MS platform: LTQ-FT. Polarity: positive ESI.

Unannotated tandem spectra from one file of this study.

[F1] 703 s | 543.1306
main peaks	381.0676

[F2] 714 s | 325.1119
main peaks	288.8362, 270.9974, 162.9424
other peaks	144.9471, 259.0264, 253.0361, 126.9681, 307.0237, 258.2870, 247.0696, 222.9788, 216.9932, 268.2260, 96.9230

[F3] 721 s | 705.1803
main peaks	543.1436, 525.2341
other peaks	381.1718, 363.1024

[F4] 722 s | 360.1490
main peaks	324.8508, 342.9542
other peaks	288.8540, 306.8146, 324.2152, 342.2765, 180.0020, 276.7058, 162.9114, 126.9813, 258.8508, 198.0620, 144.9201

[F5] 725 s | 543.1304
main peaks	381.1559, 363.1830

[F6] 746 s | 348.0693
main peaks	136.0172
other peaks	118.9632

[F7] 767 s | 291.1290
main peaks	175.0364
other peaks	256.0858, 158.0650, 157.0283, 231.0966

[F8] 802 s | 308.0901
main peaks	178.9505, 161.9148
other peaks	232.9873, 290.0666, 143.9537

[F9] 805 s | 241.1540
main peaks	196.0166, 128.0884, 83.8933
other peaks	144.0237, 213.2011, 167.9816, 97.9749, 126.1094, 197.0059, 158.0367

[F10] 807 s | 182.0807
main peaks	164.9431, 135.9627

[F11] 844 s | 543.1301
main peaks	381.0942

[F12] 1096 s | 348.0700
main peaks	135.9552
other peaks	118.9294

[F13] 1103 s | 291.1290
main peaks	175.0374
other peaks	256.1792, 157.0011, 274.1476, 158.0871, 231.0885, 273.0780

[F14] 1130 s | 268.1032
main peaks	135.9200

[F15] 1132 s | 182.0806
main peaks	164.9368, 135.9929

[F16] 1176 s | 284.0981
main peaks	151.9550

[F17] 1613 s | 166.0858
main peaks	119.9188
other peaks	148.9847

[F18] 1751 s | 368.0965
main peaks	205.9877

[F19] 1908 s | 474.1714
main peaks	327.1863
other peaks	345.1249, 456.2244

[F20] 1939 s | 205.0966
main peaks	187.9864

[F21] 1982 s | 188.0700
main peaks	145.9239
other peaks	143.9920, 170.0027

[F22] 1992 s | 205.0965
main peaks	187.9776

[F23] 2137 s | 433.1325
main peaks	126.9357
other peaks	307.0396, 162.9281, 289.0865, 271.0325, 415.1311, 144.9073, 397.1527

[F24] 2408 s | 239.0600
main peaks	221.9305
other peaks	193.0553

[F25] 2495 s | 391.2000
main peaks	260.0354, 373.1509, 243.0487, 148.9162
other peaks	279.0500, 166.9372, 356.1718, 242.2058, 232.1451

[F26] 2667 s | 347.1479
main peaks	301.0548, 328.9750
other peaks	255.1589, 283.0616

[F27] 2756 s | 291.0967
main peaks	273.0449, 245.1331
other peaks	247.1215, 187.9981, 130.0216, 229.0735

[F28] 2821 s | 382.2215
main peaks	322.0906
other peaks	351.8035, 193.0961

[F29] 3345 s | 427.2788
main peaks	382.0241, 322.1042
other peaks	409.2010

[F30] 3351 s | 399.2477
main peaks	381.9864

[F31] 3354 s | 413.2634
main peaks	382.0062
other peaks	322.1154

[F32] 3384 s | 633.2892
main peaks	492.3015, 601.2285
other peaks	510.2949, 460.2521, 512.1965, 371.1909, 615.3590, 480.3061, 478.3000, 369.2950

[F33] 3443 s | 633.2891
main peaks	601.2122
other peaks	492.2133, 510.2028

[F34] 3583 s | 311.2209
main peaks	293.2144, 275.1801
other peaks	257.1639, 213.0326, 234.9892, 221.1144

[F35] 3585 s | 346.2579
main peaks	293.1212, 212.9246, 311.1543, 275.1952, 252.9078
other peaks	195.0999, 328.1443, 235.1181, 329.1075, 257.1870

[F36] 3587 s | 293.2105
main peaks	275.1612
other peaks	257.1135, 239.1158

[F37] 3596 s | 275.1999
main peaks	257.1463, 159.1246, 132.9516, 239.1962, 147.0811, 173.0873, 229.2235, 119.0171, 145.0087, 104.9845
other peaks	131.0753, 247.2726, 197.1346, 161.1091, 171.1192, 183.0170, 175.1448, 157.1013, 215.1867, 135.1089, 120.9916, 90.9101, 168.9386, 163.1412, 201.1226, 233.1594, 211.1837, 149.0403

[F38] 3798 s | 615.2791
main peaks	494.2513, 462.1824
other peaks	492.2787, 369.1564, 583.2158, 490.2714

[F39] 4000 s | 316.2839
main peaks	298.2787, 280.3002
other peaks	233.1310, 245.2238, 134.9461

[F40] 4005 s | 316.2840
main peaks	298.2757, 280.2433
other peaks	262.2057, 263.3016, 251.1903, 233.1338, 245.3044

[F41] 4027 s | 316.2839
main peaks	298.2759, 280.2416
other peaks	262.2255, 263.1830, 245.2313, 251.1193, 94.9932, 268.2771

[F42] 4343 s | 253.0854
main peaks	253.0853, 151.0194
other peaks	129.0239, 238.1177, 235.1593, 152.0506, 225.1799, 197.0666, 179.1105, 251.1179, 175.1751, 169.1186

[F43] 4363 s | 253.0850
main peaks	253.0882, 150.9175
other peaks	128.8930, 238.0347, 225.1353, 166.9829, 151.9233, 185.0505, 239.0858, 210.9348, 103.0113, 178.9755, 169.1930, 106.8875, 197.1651, 129.9206

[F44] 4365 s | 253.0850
main peaks	150.9439
other peaks	238.1042, 128.9991, 151.9125, 225.0841, 197.2224, 185.0505, 226.1976, 165.0151, 102.9907, 194.0360, 179.1157, 239.0556

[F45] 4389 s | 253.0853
main peaks	253.0839, 151.0022
other peaks	238.0771, 128.9561, 225.0858, 152.0124, 197.1609, 179.0061, 167.1293, 169.1438, 185.1315, 156.9132, 235.1837

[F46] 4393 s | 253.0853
main peaks	150.8938
other peaks	238.1174, 151.8981, 128.9001, 225.1932, 239.2823, 103.0288, 197.2316, 156.9596, 208.0791, 217.1759, 179.1178, 210.0514, 167.0820, 133.0404

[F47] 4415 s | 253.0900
main peaks	150.9249
other peaks	238.0758, 128.9139, 235.0464, 151.9141, 225.0481, 185.0658, 179.0813, 167.0884, 183.0638, 197.1504, 217.1140, 123.0851, 114.8987, 104.9473, 225.9269, 210.0382

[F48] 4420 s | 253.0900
main peaks	253.0911, 150.9729
other peaks	238.1178, 235.1666, 225.0949, 128.9838, 151.9969, 217.1170, 197.1303, 185.1532, 179.1192, 166.9827, 157.0770, 239.0879, 244.1254, 122.9363, 198.0424, 152.9417, 235.9395, 211.1656, 105.0213, 121.0470

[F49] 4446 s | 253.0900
main peaks	253.0887, 151.0109
other peaks	235.1669, 225.2199, 238.0673, 226.1119, 128.8943, 197.0378, 103.0300, 151.9592, 239.1290, 169.1101, 217.0991, 110.9350, 195.1284, 179.0669, 182.0046, 171.0138, 166.9603, 166.0483, 129.8658, 115.0934, 183.1326, 123.0792

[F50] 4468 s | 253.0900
main peaks	253.0900, 151.0392
other peaks	235.2529, 225.2033, 238.1188, 128.9766, 152.0282, 197.1515, 169.1131, 120.8839, 147.0406, 140.9332, 211.2105, 217.2296, 181.9917, 179.1637, 122.8864, 167.1152, 165.0184, 154.9799, 90.8945

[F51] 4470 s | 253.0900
main peaks	253.0861, 150.9844
other peaks	235.2197, 225.1313, 238.0076, 128.8786, 152.0023, 217.1425, 197.1620, 178.9580, 239.1039, 167.1037, 95.0738, 210.9547, 153.0208, 193.2284
